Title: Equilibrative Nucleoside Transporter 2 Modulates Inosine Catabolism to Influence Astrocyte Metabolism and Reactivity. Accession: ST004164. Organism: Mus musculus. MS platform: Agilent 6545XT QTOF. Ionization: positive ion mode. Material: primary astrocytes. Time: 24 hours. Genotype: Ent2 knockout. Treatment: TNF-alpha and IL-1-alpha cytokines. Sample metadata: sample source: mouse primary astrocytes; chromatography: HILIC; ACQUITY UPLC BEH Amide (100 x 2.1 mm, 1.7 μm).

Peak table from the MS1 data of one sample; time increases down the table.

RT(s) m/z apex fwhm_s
131 80.050 6.0e2 13
131 173.080 5.2e2 9
131 98.006 5.2e2 4
131 149.059 3.5e2 4
131 341.180 2.9e2 5
132 107.049 1.3e3 6
132 171.059 6.4e2 6
132 57.034 5.5e2 8
132 139.032 5.3e2 6
132 130.050 4.3e2 3
132 358.206 4.2e2 3
132 183.102 4.0e2 23
132 113.071 3.4e2 4
132 117.066 2.9e2 3
132 247.012 2.7e2 3
132 110.035 1.2e3 16
132 157.043 1.2e3 5
132 85.028 1.1e3 10
132 131.049 1.1e3 6
132 156.048 9.7e2 8
132 89.042 7.6e2 9
132 210.050 6.7e2 5
132 243.040 6.4e2 5
132 141.102 5.0e2 5
132 173.091 4.4e2 4
133 93.070 1.0e3 18
133 190.016 5.5e2 5
133 96.045 5.0e2 3
133 154.033 5.0e2 7
133 111.080 6.7e2 6
133 195.138 3.8e2 26
133 151.086 2.8e2 6
134 139.050 6.5e2 19
134 276.174 3.8e2 8
134 314.180 3.7e2 5
134 235.020 3.7e2 4
134 258.054 3.5e2 4
134 77.038 1.6e3 8
134 147.988 1.3e3 5
134 297.154 1.0e3 7
